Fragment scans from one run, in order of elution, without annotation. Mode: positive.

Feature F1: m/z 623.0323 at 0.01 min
289.9249 6
291.9194 4
331.9399 9
351.9475 6
353.9434 4
393.9612 13
413.9682 10
415.9655 9
455.9799 14
457.9778 5
475.9892 16
477.9842 30
540.0035 83
541.0048 9
558.0135 28
623.0323 100

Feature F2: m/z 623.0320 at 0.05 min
289.9267 4
331.9388 6
351.9460 6
393.9608 15
413.9670 10
415.9636 10
455.9804 12
457.9769 4
475.9878 14
477.9825 26
540.0023 73
541.0042 9
558.0132 28
623.0320 100

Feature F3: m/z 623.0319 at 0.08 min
289.9245 5
331.9403 7
351.9472 6
393.9607 15
413.9679 10
415.9645 11
455.9813 13
457.9747 6
475.9881 15
477.9830 30
478.9809 4
540.0026 75
541.0057 9
558.0137 27
623.0320 100

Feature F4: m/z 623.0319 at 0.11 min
289.9278 5
331.9399 6
351.9476 5
353.9433 4
393.9598 15
413.9683 10
415.9654 10
455.9817 14
457.9770 4
475.9889 14
477.9837 31
478.9835 4
540.0034 80
541.0065 11
558.0143 29
623.0319 100

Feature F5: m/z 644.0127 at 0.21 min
130.0500 29
147.0783 100
148.0809 10
156.0421 13
164.8969 12
169.0642 34
175.0883 16
185.0411 6
191.0500 13
256.1090 7
262.8819 12
267.0509 9
284.8687 7
289.0322 6
293.2022 6
306.8445 6
309.1510 10
311.0157 10
331.1355 11
353.1147 6
382.8500 7
398.0591 6
404.8289 9
426.8235 11
458.9881 7
464.7679 8
524.8041 7
644.0118 9

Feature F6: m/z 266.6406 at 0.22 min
83.9986 4
84.0338 11
110.0293 8
119.9640 4
129.0650 7
147.0789 3
149.9785 6
164.8980 17
167.0506 6
169.0645 100
170.0703 8
191.0495 20
192.0559 4
195.0824 3
258.1201 4

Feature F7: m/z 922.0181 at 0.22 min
96.8762 6
112.8548 67
114.8524 18
147.0789 10
169.0650 13
175.0903 100
176.0902 7
185.0424 11
191.0506 14
192.9718 15
197.0735 9
203.0254 11
207.0263 24
213.0512 15
215.9916 14
219.0032 10
219.0571 6
223.0008 10
235.0375 11
271.9442 4
296.0473 6
365.0964 12
496.6676 4
524.8634 5
526.8674 4
527.1511 6
562.6143 4
689.2173 20

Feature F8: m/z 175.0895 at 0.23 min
60.0004 3
67.9976 3
70.0140 100
71.0184 5
72.0307 3
98.0176 2
116.0308 12
130.0596 26
158.0595 8
175.0907 9

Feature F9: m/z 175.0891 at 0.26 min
60.0021 3
70.0140 100
71.0180 7
72.0295 3
98.0143 2
116.0310 18
130.0600 25
158.0596 6
175.0897 8

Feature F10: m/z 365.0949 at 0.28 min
104.9493 17
114.8519 3
132.9970 3
159.0186 7
162.0200 3
163.9978 4
164.8992 11
176.0368 12
177.0321 6
185.0137 16
186.9674 6
191.0495 19
192.0107 4
192.9712 3
193.9940 6
200.0127 5
203.0267 100
204.0329 8
213.9821 10
219.0588 34
233.0666 5
235.0239 3
246.1358 3
249.0624 4
269.0893 6
276.0775 3
306.0729 3
365.0944 55

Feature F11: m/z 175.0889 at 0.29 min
70.0140 100
71.0172 4
72.0298 6
88.0283 3
98.0158 4
112.0457 4
116.0303 11
130.0604 32
158.0583 5
175.0886 8

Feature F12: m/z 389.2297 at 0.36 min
84.0331 73
85.0370 3
86.0496 22
101.0641 5
129.0645 100
130.0125 7
130.0676 9
132.0652 3
143.0834 3
147.0418 4
147.0784 5
148.0266 8
152.1097 9
187.0796 4
189.0955 5
197.1379 38
198.1412 4
203.1138 3
211.0798 5
214.1663 12
215.1141 6
224.1526 9
225.1378 4
241.0607 4
242.1646 6
258.1246 4
261.1258 7
389.2303 17

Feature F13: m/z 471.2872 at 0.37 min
70.0139 5
84.0331 4
129.0645 18
130.0124 7
147.0419 32
148.0448 2
183.1201 3
210.1346 2
227.0791 8
244.1080 100
245.1106 13
261.1254 2
283.1085 3
343.1848 3
471.2882 5

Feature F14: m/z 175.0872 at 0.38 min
60.0020 7
70.0136 100
71.0176 7
72.0300 26
84.0308 4
88.0292 4
97.0302 5
103.0136 5
104.0037 3
112.0415 4
116.0283 12
118.0452 5
130.0276 13
130.0598 21
132.0063 24
141.0299 5
158.0329 6
158.0618 5

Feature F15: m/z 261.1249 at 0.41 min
69.0174 2
70.0138 6
72.0300 4
83.9967 14
84.0334 51
85.0374 4
86.0495 100
87.0531 4
102.0125 7
110.0296 7
127.0487 6
129.0647 22
130.0127 22
130.0485 20
131.0147 3
132.0650 45
133.0679 2
147.0423 5
147.0787 11
148.0264 7
152.1095 2
175.0595 3
244.1446 7
258.1271 4

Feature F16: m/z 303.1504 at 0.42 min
70.0140 2
73.9736 3
83.9968 3
84.0337 4
86.0495 100
87.0083 9
87.0528 5
87.9919 3
110.0297 11
115.9936 7
128.0698 4
129.0652 7
133.0241 39
141.0665 3
143.0829 97
144.0862 7
155.0853 4
156.0690 6
171.0832 4
173.0982 23
175.0876 2
201.0974 11
229.0957 3

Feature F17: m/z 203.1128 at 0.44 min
69.0190 5
70.0142 11
72.0300 3
73.9724 3
83.9985 6
84.0330 14
84.9941 3
86.0495 100
87.0525 6
87.9941 2
103.0119 5
109.9820 3
110.0296 5
114.0536 2
115.0459 2
116.0289 7
120.0428 3
129.0659 4
130.0273 15
130.0526 4
131.0258 3
132.0643 7
157.0432 5
157.0700 3
158.0589 3
158.0830 2
174.1048 2
175.0905 5

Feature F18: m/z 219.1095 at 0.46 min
59.9902 6
69.0179 2
72.0305 19
73.0313 2
74.0097 2
83.0121 6
83.9969 11
84.0335 23
86.0496 100
87.0527 3
92.9995 6
98.9317 7
110.0301 46
111.0142 3
111.0326 4
116.9472 3
128.0700 3
129.0650 4
130.0273 19
132.0071 17
132.0646 35
134.9611 3
157.0434 9
158.0272 11
172.0688 2
173.0982 12
175.0567 2

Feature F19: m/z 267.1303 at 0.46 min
84.0334 36
86.0494 16
103.0110 3
110.0295 46
115.0097 4
120.0410 45
121.0449 4
129.0646 100
130.0675 7
132.0647 4
136.0259 7
139.0510 5
143.0823 4
156.0438 17
157.0281 7
175.0418 2
184.0802 10
189.0949 7
197.1383 4
198.0958 2
203.1129 2
209.0667 20
214.1665 3
223.1325 3
224.1526 4
226.0954 17
227.0821 4
244.1083 12

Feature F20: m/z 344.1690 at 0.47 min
70.0137 20
72.0299 30
83.9970 16
86.0495 30
102.0117 32
116.0304 100
117.0332 5
120.0411 43
130.0120 19
147.0427 8
154.0167 6
156.0696 5
166.0551 25
175.0413 7
181.0687 8
183.0840 17
199.0444 5
199.0813 13
200.0293 9
201.0971 60
209.0661 6
216.0740 13
217.0574 22
227.0795 58
228.0826 6
229.0958 23
234.0878 6
244.1086 10

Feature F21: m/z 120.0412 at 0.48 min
64.9859 3
76.9896 12
80.9845 2
91.0087 55
92.0119 3
93.0224 3
95.0043 13
102.0031 11
103.0112 100
104.0147 13
105.0019 29
106.0060 4
118.0251 11
120.0415 16

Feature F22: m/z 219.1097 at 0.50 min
59.9912 4
70.0147 3
72.0302 12
74.0094 6
83.9979 4
84.0338 7
86.0494 100
87.0530 8
98.9307 13
102.0113 4
104.0065 4
110.0296 21
112.9904 2
116.9470 5
128.0681 8
130.0280 29
131.0310 3
132.0076 28
132.0647 27
133.0099 6
133.0663 3
134.9588 11
156.0361 3
157.0456 11
158.0266 24
166.0283 2
173.0967 6
175.0601 8

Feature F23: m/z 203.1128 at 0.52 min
69.0181 2
70.0131 2
83.9973 3
84.0341 3
86.0493 100
87.0542 2
110.0288 2
132.0648 25
133.0674 3
158.0843 11

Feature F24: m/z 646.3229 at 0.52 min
104.0099 11
129.0650 7
130.0486 3
147.0787 11
169.0654 3
173.0618 11
183.0471 3
201.0606 37
202.0640 4
203.0600 3
226.1314 11
227.0796 2
229.0955 3
238.0966 2
244.1442 100
245.1473 13
310.1132 3
314.1025 11
315.1879 20
316.1922 4
332.1140 29
333.1179 4
344.1701 3
403.1563 7
446.2370 5
517.2753 2
628.3135 4
646.3239 88

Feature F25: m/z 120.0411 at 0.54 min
76.9891 12
77.9959 2
80.0001 2
80.9842 4
91.0083 55
92.0130 4
93.0247 3
95.0040 14
102.0028 17
103.0108 100
104.0151 13
105.0019 25
106.0069 2
118.0258 13
120.0413 17

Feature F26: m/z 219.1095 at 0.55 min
59.9912 4
70.0135 3
72.0297 15
74.0102 8
83.9961 11
84.0340 12
86.0492 100
87.0526 6
92.9998 4
98.9309 12
102.0139 3
104.0073 9
110.0299 39
116.9456 11
128.0693 3
129.0652 3
130.0268 42
132.0071 37
132.0654 22
132.9957 3
134.9600 10
146.0237 4
152.9757 5
157.0426 12
158.0282 29
159.0315 3
173.0986 9
175.0568 10

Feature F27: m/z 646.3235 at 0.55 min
104.0101 11
129.0643 6
130.0482 2
147.0784 12
169.0662 3
173.0619 10
175.0602 2
183.0483 3
201.0605 37
202.0637 4
203.0600 2
226.1320 10
229.0943 3
244.1444 100
245.1473 11
310.1134 4
314.1017 11
315.1879 19
316.1906 4
332.1147 25
333.1170 5
403.1563 6
446.2365 4
517.2772 2
628.3152 4
646.3244 86

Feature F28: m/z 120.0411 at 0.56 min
76.9895 8
77.9933 3
79.9995 2
80.9846 5
91.0085 52
92.0128 2
93.0128 3
95.0043 11
102.0024 6
103.0112 100
104.0148 15
105.0021 28
117.0177 6
118.0254 6
120.0420 11

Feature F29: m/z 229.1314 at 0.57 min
69.0179 2
70.0138 100
71.0176 4
83.9965 10
84.0336 4
86.0491 26
110.0293 10
125.0322 5
132.0640 3
153.0699 2
181.0678 14
183.1205 3
209.0662 2
229.1323 5

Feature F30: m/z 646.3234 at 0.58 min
104.0099 10
129.0645 6
130.0485 2
147.0783 11
169.0662 3
173.0614 9
183.0473 3
201.0608 39
201.0967 2
202.0639 3
203.0600 3
226.1317 9
229.0942 3
244.1443 100
245.1475 14
310.1127 3
314.1017 11
315.1877 21
316.1894 3
332.1138 27
333.1169 4
403.1550 7
446.2361 5
628.3119 5
646.3238 83

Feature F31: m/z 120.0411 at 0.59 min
64.9855 3
76.9900 13
79.9983 2
80.9843 4
91.0089 44
93.0208 6
95.0037 15
102.0033 11
103.0112 100
104.0156 13
105.0019 22
118.0257 6
120.0413 16

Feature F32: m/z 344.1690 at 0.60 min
70.0140 23
72.0301 32
83.9968 14
86.0496 12
102.0117 30
103.0142 2
116.0305 100
117.0335 6
118.0457 4
120.0412 20
130.0126 6
131.0811 2
156.0692 4
166.0553 12
181.0681 9
183.0842 14
185.1359 2
199.0808 20
201.0972 62
202.1002 6
209.0666 7
216.0728 4
217.0579 4
227.0797 62
228.0822 7
229.0952 24
230.0942 5
245.0915 2

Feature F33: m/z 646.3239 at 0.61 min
70.0138 2
102.0118 2
104.0099 9
129.0647 6
130.0488 2
147.0783 13
169.0661 3
173.0618 9
183.0476 3
201.0606 37
202.0632 4
203.0611 2
226.1317 10
229.0949 2
244.1442 100
245.1472 13
310.1155 2
314.1017 10
315.1878 21
316.1909 3
332.1139 25
333.1163 4
403.1564 6
446.2359 5
517.2772 2
628.3120 4
644.3085 3
646.3239 85

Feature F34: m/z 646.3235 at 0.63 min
70.0136 2
104.0098 10
129.0644 7
130.0493 2
147.0782 13
169.0659 2
173.0618 9
183.0477 3
201.0608 37
202.0635 4
203.0598 3
226.1321 10
244.1443 100
245.1478 13
314.1017 10
315.1880 20
316.1900 3
332.1142 25
333.1166 4
403.1565 6
446.2371 5
517.2781 2
580.3093 2
628.3132 5
644.3079 4
646.3239 82

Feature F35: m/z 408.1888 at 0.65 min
84.9809 3
86.0493 16
114.0508 4
126.0168 12
128.0690 100
129.0716 10
133.0237 24
136.0392 7
144.0314 4
147.0420 3
156.0341 4
164.0763 5
175.0418 8
183.0840 8
194.0906 4
211.0464 3
212.1030 6
225.0999 14
229.0952 10
230.1159 25
244.1077 5
246.1230 7
248.1276 4
253.0984 4
271.1107 11
288.1389 15
307.1127 4
324.1423 6

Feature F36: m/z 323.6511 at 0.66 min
70.0139 12
83.9969 18
84.0333 11
86.0497 4
102.0115 14
104.0101 26
110.0270 6
120.0413 7
127.0487 16
129.0645 21
130.0489 17
141.0665 12
147.0782 39
155.0482 37
169.0662 7
173.0616 17
173.0980 5
174.1014 6
175.0601 21
183.0477 6
201.0604 4
203.0589 8
226.1319 15
244.1442 100
245.1476 13
314.1017 5
315.1879 23
316.1909 4

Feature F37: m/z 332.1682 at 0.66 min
74.0099 5
83.9970 28
86.0494 100
87.0522 5
90.0089 15
101.0277 9
102.0115 22
129.0643 5
130.0135 7
130.0262 7
132.0437 10
142.0875 10
143.0835 6
149.0253 11
155.0483 18
157.1009 6
159.0591 29
166.0557 5
170.0293 11
170.0877 4
183.0479 5
187.1162 52
197.1020 9
200.0770 14
201.0607 76
202.0629 7
215.1141 27
243.1128 4

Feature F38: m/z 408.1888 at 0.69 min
86.0495 18
98.0159 4
114.0503 4
118.0469 4
126.0167 19
128.0691 100
129.0719 10
133.0238 24
136.0393 9
144.0304 6
147.0416 5
164.0754 5
175.0417 9
183.0843 11
194.0909 4
207.0878 3
212.1031 6
225.0999 16
229.0956 13
230.1160 24
244.1077 7
245.0929 4
246.1239 5
253.0985 5
271.1109 10
288.1386 15
307.1129 4
324.1421 5

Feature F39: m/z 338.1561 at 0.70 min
70.0138 8
83.9970 39
84.0335 4
86.0495 14
102.0116 33
110.0300 4
112.0455 19
120.0411 3
129.0659 4
130.0125 46
140.0466 5
148.0260 40
157.0753 17
181.0684 4
199.0814 15
209.0679 4
226.0955 4
227.0799 13
241.0602 20
241.1080 49
242.1098 6
258.1362 62
259.0737 7
259.1380 6
269.1059 16
285.1494 6
286.1340 100
287.1366 14

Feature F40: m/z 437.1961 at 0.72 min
70.0138 15
86.0498 3
136.0392 72
137.0423 6
203.0765 100
204.0796 11
207.0871 23
208.0900 3
235.0863 2

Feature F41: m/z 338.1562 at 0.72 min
70.0140 7
83.9971 35
86.0492 10
102.0118 31
110.0290 3
112.0458 17
115.0456 3
120.0406 3
130.0124 42
140.0455 6
148.0263 33
157.0757 15
181.0685 4
199.0811 14
209.0673 4
215.1152 3
226.0957 4
227.0802 12
241.0610 17
241.1081 44
242.1101 6
258.1360 51
259.0724 7
259.1393 6
269.1055 16
285.1497 6
286.1338 100
287.1366 12

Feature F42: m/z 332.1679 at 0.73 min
83.9968 24
84.0336 4
86.0492 100
87.0529 6
90.0087 17
101.0275 3
102.0115 24
129.0646 4
130.0128 8
130.0255 7
132.0432 9
142.0872 3
149.0254 8
155.0484 20
159.0591 23
160.0617 3
170.0296 11
170.0867 3
183.0483 5
187.1158 14
197.1009 7
200.0758 5
201.0609 84
202.0638 7
215.1142 34
216.1166 3
219.0737 6
243.1128 5

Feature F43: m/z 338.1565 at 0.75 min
70.0138 7
83.9969 40
86.0496 14
102.0115 32
112.0458 18
115.0465 3
120.0413 3
130.0123 43
131.0157 3
140.0465 5
148.0263 36
157.0759 15
181.0684 5
199.0808 15
209.0675 4
226.0943 4
227.0806 13
241.0610 19
241.1080 45
242.1110 5
258.1363 56
259.0730 6
259.1400 7
269.1054 16
270.1090 3
285.1487 5
286.1344 100
287.1372 13

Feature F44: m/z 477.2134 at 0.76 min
83.9974 9
86.0495 12
102.0116 18
116.0302 9
118.0460 16
129.0650 10
136.0391 6
140.0353 22
157.1003 12
158.0488 8
159.0455 7
167.0516 6
168.0346 14
183.0837 39
185.0636 12
201.0966 6
203.0766 100
204.0793 10
213.0617 8
229.0953 58
230.0989 8
231.0753 60
232.0796 5
241.0597 8
247.1042 13
259.0732 8
279.1156 8
360.1277 6

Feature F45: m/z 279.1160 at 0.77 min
70.0136 6
91.0085 18
116.0304 25
118.0256 2
119.0095 22
120.0410 3
136.0394 100
137.0426 7

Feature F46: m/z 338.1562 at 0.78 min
70.0136 6
83.9970 39
86.0494 12
102.0119 33
112.0457 18
115.0463 3
120.0413 2
130.0124 45
140.0461 6
148.0261 31
157.0758 18
181.0680 5
197.1025 3
199.0808 14
209.0687 3
215.1140 3
226.0954 4
227.0796 12
241.0605 17
241.1080 44
242.1104 5
258.1360 55
259.0727 6
259.1393 7
269.1058 16
285.1491 6
286.1340 100
287.1360 12

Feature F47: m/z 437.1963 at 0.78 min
70.0137 15
86.0495 4
102.0113 2
110.0301 3
120.0410 2
129.0642 2
136.0393 73
137.0424 8
156.0433 2
173.0978 2
185.0643 2
203.0767 100
204.0789 9
207.0872 20
208.0899 3
235.0868 3
322.1717 2

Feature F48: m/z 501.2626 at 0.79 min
70.0139 9
86.0494 16
87.0089 4
129.0648 4
157.1007 67
158.1039 8
167.0503 4
184.0792 5
185.1000 32
187.0791 4
195.0496 4
203.0768 100
204.0795 11
212.0786 6
213.0625 5
228.1109 6
241.0605 25
242.0641 4
247.0901 4
256.1090 4
282.0908 3
283.0754 37
284.0794 5
299.1198 8
299.1563 13
300.1039 14
317.1306 16
441.1911 6

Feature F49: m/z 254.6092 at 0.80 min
70.0133 2
83.0128 2
83.9967 23
84.0333 15
86.0486 9
102.0120 3
110.0299 100
111.0322 7
120.0413 64
121.0457 8
129.0642 11
136.0394 5
141.0299 3
143.0825 8
144.0456 3
150.9363 2
156.0442 5
166.0295 7
166.0553 13
169.0330 3
181.0793 8
207.0897 2
209.0760 8
223.1323 3
227.0906 26
228.0920 3
240.1096 2
251.1283 4

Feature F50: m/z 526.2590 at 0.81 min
86.0494 13
110.0297 89
111.0324 6
138.0299 5
156.0440 7
159.0438 4
166.0297 5
169.0299 5
181.0793 5
187.0429 10
209.0777 15
223.1316 4
227.0907 100
228.0937 12
251.1301 4
308.1560 3
340.1849 4
341.2038 2
391.1993 9
397.2102 5
409.2107 10
419.1965 6
437.2074 14
438.2097 3
455.2183 3
508.2479 18
509.2505 5
526.2594 39

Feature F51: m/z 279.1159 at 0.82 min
70.0141 5
84.0333 3
91.0085 16
110.0302 3
114.0142 2
116.0304 25
118.0256 3
119.0095 22
120.0412 11
136.0393 100
137.0428 7
146.0260 4
175.0571 2
188.0423 3

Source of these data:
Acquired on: impact HD
Study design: Four DSMZ bacterial strains were cultured in four DSMZ media at two temperatures and extracted with methanol or water by C18 SPE. The exometabolome was profiled by LC-MS/MS to validate the predicted ngercheumicin nonribosomal peptide cluster of Photobacterium galatheae.
Extract: water
Medium: DSMZ medium 535
Run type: medium control
Setting: growth temperature 28 C
Title: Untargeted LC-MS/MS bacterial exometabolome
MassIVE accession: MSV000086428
